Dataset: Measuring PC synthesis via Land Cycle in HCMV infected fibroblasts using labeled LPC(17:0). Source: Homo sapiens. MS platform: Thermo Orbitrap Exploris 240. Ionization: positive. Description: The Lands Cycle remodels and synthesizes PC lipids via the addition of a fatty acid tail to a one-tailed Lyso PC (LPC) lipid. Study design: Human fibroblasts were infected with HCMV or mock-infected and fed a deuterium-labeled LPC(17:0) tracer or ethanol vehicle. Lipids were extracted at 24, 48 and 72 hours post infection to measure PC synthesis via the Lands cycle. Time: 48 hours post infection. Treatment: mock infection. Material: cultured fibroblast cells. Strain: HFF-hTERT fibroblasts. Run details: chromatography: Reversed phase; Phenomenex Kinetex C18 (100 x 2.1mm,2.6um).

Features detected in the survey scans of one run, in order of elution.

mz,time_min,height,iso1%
745.6010,7.24,5.1e5,-
478.3890,7.24,3.8e5,-
520.3631,7.24,3.3e5,-
728.6031,7.26,5.3e5,-
764.5576,7.26,4.3e5,62
744.6081,7.26,3.7e5,-
777.6061,7.26,3.2e5,-
437.2727,7.26,2.7e5,-
687.1998,7.26,1.3e5,-
674.5111,7.27,6.1e5,49
754.5905,7.27,5.3e5,-
1251.8299,7.27,4.4e5,56
714.5423,7.27,4.3e5,-
835.5256,7.27,4.1e5,-
884.6357,7.27,2.9e5,-
550.5192,7.27,2.5e5,-
624.2353,7.27,2.2e5,-
565.4342,7.28,3.7e5,-
774.5004,7.30,4.9e5,43
826.5576,7.30,3.0e5,-
1498.0794,7.30,1.4e5,-
589.5184,7.31,4.7e5,58
1277.8454,7.31,3.7e5,-
1107.7588,7.31,2.6e5,-
502.2926,7.31,2.0e5,-
805.5530,7.32,4.6e5,-
755.5937,7.32,2.6e5,-
419.2620,7.32,2.2e5,-
728.5580,7.32,2.1e5,-
1103.8671,7.34,6.0e5,75
686.1997,7.34,3.2e5,-
822.5004,7.34,2.3e5,-
1098.9113,7.34,2.3e5,-
483.2715,7.34,2.2e5,-
830.5203,7.34,2.1e5,-
691.5459,7.35,4.2e5,-
828.5737,7.35,3.8e5,-
611.1840,7.35,3.5e5,-
341.2686,7.35,2.9e5,-
568.3629,7.35,1.6e5,-
830.5658,7.37,6.0e5,49
798.5013,7.37,5.9e5,-
679.5974,7.37,5.6e5,-
934.6362,7.37,4.8e5,70
782.5550,7.37,4.7e5,-
853.5271,7.37,4.1e5,-
426.3658,7.37,4.0e5,-
1508.0670,7.37,3.6e5,-
1501.1023,7.37,3.3e5,-
769.0523,7.37,3.1e5,-
423.2141,7.37,2.7e5,-
841.5686,7.37,2.3e5,-
698.6281,7.37,2.0e5,-
582.5536,7.38,4.4e5,-
792.4914,7.38,4.3e5,-
613.5187,7.38,3.5e5,-
624.2823,7.38,2.0e5,-
625.6237,7.39,6.1e5,-
563.5189,7.39,5.3e5,-
656.5821,7.39,4.8e5,-
398.3628,7.39,3.3e5,-
1478.0572,7.39,2.5e5,-
768.4908,7.40,6.3e5,-
840.5732,7.40,3.7e5,-
526.3159,7.40,3.6e5,-
583.5080,7.40,3.5e5,-
1154.7519,7.42,5.2e5,68
339.3451,7.42,1.6e5,-
1442.0578,7.43,4.0e5,117
819.6575,7.43,3.7e5,-
1492.1226,7.43,2.9e5,-
707.4901,7.43,2.9e5,-
816.5737,7.44,5.9e5,-
862.5530,7.44,5.6e5,61
1437.0719,7.44,5.4e5,-
836.6054,7.44,4.6e5,-
1486.0798,7.44,4.1e5,-
736.5417,7.44,3.9e5,-
847.5985,7.44,3.6e5,-
235.1692,7.44,1.7e5,-
722.5264,7.46,6.2e5,-
810.5396,7.47,5.1e5,-
660.5922,7.47,3.4e5,-
821.6440,7.48,2.8e5,-
795.5871,7.48,2.5e5,-
722.6482,7.50,6.4e5,-
794.5060,7.50,4.9e5,-
1121.7741,7.52,6.0e5,-
1533.1645,7.52,5.0e5,-
1537.1928,7.52,4.9e5,-
791.5773,7.52,4.3e5,-
868.5467,7.52,4.0e5,-
1511.1229,7.52,3.3e5,-
1479.1168,7.52,3.2e5,-
228.9657,7.54,4.7e5,-
1509.1615,7.55,6.1e5,41
855.5843,7.55,5.3e5,-
816.5882,7.55,3.4e5,-
611.1833,7.55,3.4e5,-
845.6721,7.55,2.8e5,-
426.3659,7.55,2.5e5,-
502.3527,7.55,2.4e5,-
604.5377,7.56,5.2e5,-
772.0751,7.56,3.6e5,-
711.5127,7.56,2.6e5,-
803.5711,7.58,5.9e5,-
1506.1404,7.58,5.9e5,72
566.5309,7.58,5.6e5,-
781.5921,7.58,5.4e5,-
1526.1132,7.58,5.3e5,-
1531.1451,7.58,4.3e5,-
1534.1677,7.58,4.3e5,-
624.2352,7.58,3.6e5,-
686.1994,7.58,3.5e5,-
840.5239,7.59,3.5e5,-
1528.1256,7.60,5.1e5,102
627.5342,7.60,4.4e5,-
338.3416,7.62,5.5e5,-
738.6235,7.62,4.0e5,-
578.5311,7.63,6.2e5,-
535.3966,7.63,3.5e5,-
707.5772,7.64,5.9e5,-
1546.1774,7.64,5.6e5,142
209.1172,7.64,4.9e5,-
808.6408,7.64,3.1e5,-
856.5849,7.64,2.7e5,-
790.6100,7.66,5.1e5,-
718.5928,7.66,4.5e5,-
1527.1125,7.66,4.3e5,-
777.5460,7.66,3.3e5,-
1540.1260,7.67,5.9e5,-
596.5654,7.67,5.7e5,-
1497.1627,7.67,5.3e5,95
1491.1132,7.67,5.3e5,-
833.6728,7.67,4.9e5,-
840.6336,7.67,4.9e5,-
1514.1105,7.67,4.7e5,-
1552.2133,7.67,4.3e5,-
830.6387,7.67,3.8e5,-
502.4101,7.67,2.4e5,-
1518.1466,7.68,6.5e5,-
282.2789,7.68,4.0e5,-
624.2841,7.68,2.6e5,-
816.5499,7.69,5.2e5,-
842.5892,7.71,5.0e5,-
848.6144,7.71,4.8e5,82
860.6150,7.71,4.7e5,72
1151.8128,7.72,5.6e5,-
635.4642,7.72,5.4e5,-
853.6461,7.72,3.2e5,-
825.5590,7.72,3.0e5,-
804.5497,7.72,2.9e5,-
803.0837,7.72,2.1e5,-
746.5069,7.73,4.9e5,-
696.6127,7.73,3.9e5,-
770.6207,7.73,3.3e5,-
561.5240,7.75,3.7e5,-
816.5731,7.75,3.0e5,-
1476.1367,7.75,2.5e5,-
757.5928,7.76,4.4e5,-
882.5620,7.76,4.3e5,-
466.2587,7.76,3.5e5,-
398.3628,7.76,1.9e5,-
805.5979,7.77,3.2e5,-
818.6365,7.77,2.4e5,-
1549.1962,7.79,6.1e5,48
788.1059,7.79,4.6e5,-
855.5425,7.79,3.6e5,-
858.5520,7.79,2.4e5,-
798.5247,7.79,2.4e5,-
886.5896,7.80,5.1e5,-
802.1140,7.80,3.9e5,-
820.6205,7.81,6.2e5,51
536.5395,7.81,5.5e5,-
792.0894,7.81,5.4e5,-
746.5950,7.81,4.3e5,-
786.0907,7.81,4.0e5,-
871.6074,7.81,2.2e5,-
881.5589,7.83,6.1e5,-
790.0750,7.83,3.7e5,-
520.3631,7.83,3.4e5,-
569.4772,7.85,5.8e5,-
854.5398,7.85,4.6e5,-
531.4447,7.85,4.3e5,-
600.5192,7.87,5.8e5,-
1159.7864,7.87,5.3e5,-
776.5435,7.87,4.4e5,-
454.3971,7.87,3.9e5,-
690.5424,7.87,3.5e5,-
796.5220,7.87,3.3e5,76
844.6042,7.87,2.4e5,-
1137.8057,7.88,6.4e5,-
813.5587,7.88,5.6e5,-
814.5317,7.88,5.3e5,-
667.6706,7.88,4.5e5,-
772.6108,7.88,3.4e5,-
813.5439,7.88,2.7e5,-
1522.1174,7.88,2.5e5,-
1144.7678,7.89,6.5e5,81
1361.8639,7.89,5.7e5,85
692.5580,7.89,4.6e5,-
1538.1127,7.89,4.0e5,-
743.5773,7.89,3.4e5,-
819.5690,7.89,3.2e5,-
1498.1209,7.89,2.9e5,-
1544.1557,7.89,2.2e5,-
1492.1307,7.91,6.4e5,70
1516.1286,7.91,4.7e5,-
790.5733,7.91,3.8e5,48
704.5771,7.91,2.8e5,-
863.6335,7.91,2.8e5,-
854.6497,7.91,2.0e5,-
824.5998,7.91,1.9e5,-
784.5233,7.92,5.7e5,39
847.6886,7.92,3.6e5,48
450.3577,7.92,2.1e5,-
763.7276,7.93,4.2e5,-
380.3523,7.93,2.7e5,-
706.5377,7.93,2.5e5,-
579.4017,7.93,1.5e5,-
800.5554,7.95,6.0e5,55
818.5655,7.96,6.0e5,-
808.6209,7.96,4.3e5,52
760.5222,7.96,3.5e5,-
523.5196,7.96,3.3e5,-
793.5933,7.96,2.2e5,-
562.4099,7.96,2.1e5,-
575.5397,7.96,1.6e5,-
550.3526,7.96,1.4e5,-
823.6680,7.97,3.2e5,-
855.6618,7.97,2.5e5,-
784.6645,7.97,1.6e5,-
850.5537,7.97,1.5e5,-
568.3629,7.99,2.7e5,-
851.6334,7.99,2.3e5,-
479.3195,7.99,1.9e5,-
890.5840,8.00,1.9e5,71
616.4626,8.00,1.6e5,-
564.4312,8.01,2.5e5,-
783.6335,8.01,2.3e5,47
860.6134,8.01,1.8e5,-
862.6304,8.03,4.3e5,-
634.5400,8.03,3.5e5,-
617.5127,8.03,2.2e5,-
639.4952,8.03,1.9e5,-
718.5377,8.03,1.8e5,-
816.5481,8.03,1.8e5,-
572.4881,8.03,1.8e5,-
880.5905,8.03,1.3e5,-
850.6303,8.04,5.2e5,-
1124.8010,8.04,4.3e5,74
1146.7831,8.04,3.9e5,90
718.6337,8.04,2.3e5,-
668.6184,8.04,2.1e5,-
577.5189,8.04,1.8e5,-
828.5479,8.04,1.8e5,-
700.6353,8.04,1.2e5,-
341.2684,8.04,1.1e5,-
590.5478,8.05,4.5e5,-
883.6153,8.05,2.8e5,-
589.4798,8.05,2.6e5,-
549.4876,8.05,2.3e5,-
669.6861,8.05,2.3e5,-
736.5758,8.05,1.2e5,-
484.3841,8.05,9.7e4,-
766.6544,8.07,4.3e5,-
895.5745,8.07,4.1e5,-
798.6257,8.07,3.6e5,-
868.5553,8.07,2.7e5,82
901.6366,8.07,2.0e5,-
612.1809,8.07,1.6e5,-
1172.7993,8.08,3.2e5,72
747.6370,8.08,1.6e5,-
569.3661,8.08,1.0e5,-
1150.8176,8.09,3.8e5,62
960.7329,8.09,2.3e5,-
982.7149,8.09,1.9e5,-
274.2739,8.09,1.3e5,-
826.5707,8.11,3.2e5,64
1153.8283,8.11,3.2e5,-
811.0990,8.11,2.2e5,-
810.6520,8.11,1.5e5,-
726.5410,8.11,1.2e5,-
796.6541,8.12,5.4e5,-
562.5554,8.12,5.1e5,-
843.6623,8.12,5.1e5,54
706.5739,8.12,2.8e5,-
896.5778,8.12,2.0e5,-
660.4888,8.12,1.2e5,-
804.5479,8.13,2.0e5,-
785.6243,8.15,6.4e5,-
1184.8000,8.15,4.2e5,44
946.5723,8.15,1.5e5,-
630.4782,8.15,1.4e5,-
701.4086,8.16,6.0e5,45
837.6830,8.16,3.4e5,68
802.5712,8.16,2.9e5,-
778.5888,8.16,2.5e5,-
694.4951,8.16,2.2e5,-
918.7079,8.16,1.9e5,-
694.7177,8.16,1.8e5,-
765.6418,8.16,1.3e5,-
889.6360,8.16,1.2e5,-
792.5650,8.16,1.1e5,-
593.5976,8.17,6.1e5,59
608.3944,8.17,3.4e5,-
798.6804,8.17,2.8e5,-
761.7123,8.17,2.4e5,55
624.6398,8.17,2.3e5,-
577.4800,8.17,1.8e5,-
736.5057,8.17,1.8e5,-
781.5740,8.17,1.4e5,-
579.4019,8.17,1.4e5,-
572.5246,8.17,1.3e5,-
861.6164,8.17,8.4e4,-
782.6516,8.19,4.8e5,-
774.5378,8.19,3.6e5,-
587.5483,8.19,2.5e5,-
537.4875,8.19,1.9e5,-
603.5344,8.19,1.8e5,-
694.6336,8.20,2.3e5,57
616.4990,8.20,2.0e5,-
813.5437,8.20,1.6e5,-
745.5568,8.20,1.1e5,-
705.5898,8.20,9.5e4,-
610.5401,8.21,4.7e5,39
781.5924,8.21,3.7e5,-
904.5999,8.21,1.9e5,40
803.5745,8.21,1.5e5,-
771.6367,8.21,1.4e5,-
854.6503,8.21,1.1e5,-
764.6065,8.23,4.7e5,-
615.4956,8.23,2.9e5,-
848.6129,8.23,1.7e5,-
733.6215,8.23,7.2e4,-
792.6701,8.24,3.8e5,-
911.8006,8.24,3.6e5,48
827.6900,8.24,2.6e5,-
842.5630,8.24,2.3e5,56
575.5031,8.24,2.1e5,-
876.6686,8.24,1.7e5,-
1138.8175,8.25,4.4e5,52
762.6256,8.25,4.2e5,-
1160.7993,8.25,3.5e5,63
424.2174,8.25,1.5e5,-
536.4003,8.25,1.4e5,-
783.6537,8.25,1.4e5,-
782.6379,8.25,1.1e5,-
668.5820,8.25,1.1e5,-
440.3582,8.25,8.1e4,-
517.4464,8.25,7.7e4,-
847.6649,8.27,1.9e5,-
687.1995,8.27,1.2e5,-
762.5268,8.27,9.9e4,-
797.6487,8.28,2.3e5,-
804.5892,8.28,1.7e5,-
626.5867,8.28,9.1e4,-
582.5818,8.29,6.2e5,41
790.5716,8.29,6.1e5,47
603.4958,8.29,5.5e5,36
598.5404,8.29,5.4e5,48
563.5031,8.29,4.2e5,27
682.6339,8.29,3.6e5,56
812.5538,8.29,2.1e5,-
846.6205,8.29,1.1e5,-
718.5381,8.29,1.1e5,-
790.6541,8.29,1.1e5,-
601.4860,8.29,8.4e4,-
846.5972,8.29,7.0e4,-
1150.8174,8.31,4.4e5,78
1172.7993,8.31,3.5e5,70
864.6464,8.31,3.4e5,56
779.5751,8.31,1.5e5,-
852.6461,8.32,5.5e5,-
822.6361,8.32,3.2e5,55
857.6776,8.32,1.8e5,-
877.6362,8.32,1.6e5,64
798.5246,8.32,1.1e5,-
763.6286,8.32,9.4e4,-
848.6686,8.32,9.4e4,-
730.5376,8.32,9.3e4,-
869.6777,8.32,8.8e4,-
636.5557,8.33,3.3e5,49
810.6362,8.33,2.1e5,-
641.5458,8.35,6.1e5,-
203.0811,8.35,3.1e5,-
641.5111,8.35,3.0e5,-
845.6787,8.35,2.8e5,-
792.5875,8.35,2.2e5,51
720.6499,8.35,1.2e5,-
696.6132,8.36,6.0e5,54
1215.9919,8.36,4.3e5,100
597.5088,8.36,4.0e5,-
687.4779,8.36,2.8e5,-
594.5820,8.36,2.8e5,38
601.5198,8.36,2.1e5,46
616.5631,8.36,2.1e5,-
836.1659,8.36,2.0e5,-
971.6397,8.36,1.8e5,-
858.6807,8.36,1.7e5,-
